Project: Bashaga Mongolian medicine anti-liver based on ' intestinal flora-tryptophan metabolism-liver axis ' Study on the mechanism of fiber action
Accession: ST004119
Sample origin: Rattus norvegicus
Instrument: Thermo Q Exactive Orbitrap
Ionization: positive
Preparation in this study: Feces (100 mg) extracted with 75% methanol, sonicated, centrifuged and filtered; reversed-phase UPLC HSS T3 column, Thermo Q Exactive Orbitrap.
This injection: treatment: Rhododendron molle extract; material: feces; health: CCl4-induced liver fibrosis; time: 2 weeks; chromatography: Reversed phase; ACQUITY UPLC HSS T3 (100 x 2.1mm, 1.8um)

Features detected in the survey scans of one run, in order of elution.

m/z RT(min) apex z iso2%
412.4148 8.92 5.7e5 - -
381.3153 8.92 5.6e5 - -
401.2683 8.92 5.5e5 - -
451.3525 8.92 5.2e5 - -
330.3001 8.92 4.9e5 - -
689.4002 8.92 4.7e5 1 -
376.2600 8.92 4.1e5 - -
377.2664 8.92 3.9e5 - -
499.3395 8.92 3.8e5 - -
568.3211 8.92 3.7e5 - -
446.3992 8.92 2.9e5 - -
151.0755 8.92 2.7e5 - -
191.1066 8.92 2.7e5 - -
284.9107 8.92 2.5e5 - -
251.1642 8.92 2.0e5 - -
381.3515 8.96 1.7e6 - -
363.2893 8.96 1.2e6 - -
313.2736 8.96 1.2e6 - -
296.2584 8.96 1.1e6 - -
366.2851 8.96 1.0e6 - -
456.2753 8.96 1.0e6 - -
515.3185 8.96 9.3e5 - -
305.2474 8.96 9.1e5 - -
309.2422 8.96 6.3e5 - -
323.2581 8.96 6.1e5 - -
331.2843 8.96 5.2e5 - -
433.3315 8.96 4.8e5 - -
395.2404 8.96 4.2e5 - -
341.2684 8.96 3.9e5 - -
388.2222 8.96 2.0e5 - -
108.0232 8.96 1.9e5 - -
419.3158 8.96 1.9e5 - -
502.3461 8.99 5.5e5 - -
398.3991 8.99 3.4e5 - -
447.2902 8.99 3.0e5 2 -
201.2349 8.99 2.4e5 - -
190.0500 9.03 2.4e6 - -
121.0287 9.03 1.5e6 - -
301.1409 9.03 1.2e6 - -
490.4254 9.03 1.1e6 - -
445.3678 9.03 7.9e5 - -
339.2893 9.03 7.1e5 - -
480.3347 9.03 6.8e5 - -
174.1489 9.03 2.1e5 - -
142.9837 9.03 1.8e5 - -
344.2794 9.06 1.9e6 - -
212.1433 9.06 7.1e5 - -
432.3141 9.06 6.8e5 - -
326.2688 9.06 2.2e5 - -
213.1849 9.10 2.4e6 - -
199.1693 9.10 2.3e6 - -
326.1965 9.10 2.3e6 - -
411.3621 9.10 2.1e6 1 -
167.1431 9.10 2.0e6 - -
185.1537 9.10 1.9e6 - -
181.1588 9.10 1.8e6 - -
227.2005 9.10 1.7e6 - -
209.1900 9.10 1.7e6 - -
171.1380 9.10 1.7e6 - -
157.1224 9.10 1.5e6 - -
286.2740 9.10 1.3e6 - -
143.1067 9.10 1.1e6 - -
301.2736 9.10 8.8e5 - -
149.0962 9.10 8.6e5 - -
267.2681 9.10 4.8e5 - -
255.2317 9.10 4.3e5 - -
316.2846 9.10 3.9e5 - -
542.3383 9.10 3.2e5 - -
418.7711 9.10 2.6e5 - -
486.3675 9.10 2.4e5 - -
251.2005 9.10 2.0e5 - -
111.0444 9.10 1.9e5 - -
249.1848 9.13 2.2e6 - -
263.2005 9.13 2.1e6 - -
209.1536 9.13 1.9e6 - -
515.2778 9.13 1.9e6 - -
121.1014 9.13 1.5e6 - -
245.2263 9.13 1.4e6 - -
205.1587 9.13 1.4e6 - -
195.1381 9.13 1.3e6 - -
205.1951 9.13 1.3e6 - -
223.1693 9.13 1.1e6 - -
219.1743 9.13 1.1e6 - -
109.1016 9.13 9.3e5 - -
380.2470 9.13 8.6e5 - -
187.1483 9.13 8.5e5 - -
123.1171 9.13 7.8e5 - -
237.1849 9.13 7.5e5 - -
303.2316 9.13 7.0e5 - -
503.3345 9.13 6.5e5 - -
228.2322 9.13 6.4e5 - -
107.0860 9.13 6.3e5 - -
688.4835 9.13 6.3e5 - -
181.1223 9.13 6.0e5 - -
137.1326 9.13 6.0e5 - -
300.2534 9.13 5.3e5 - -
151.1118 9.13 5.1e5 - -
221.1535 9.13 4.8e5 - -
647.4485 9.13 4.4e5 - -
289.2161 9.13 4.4e5 - -
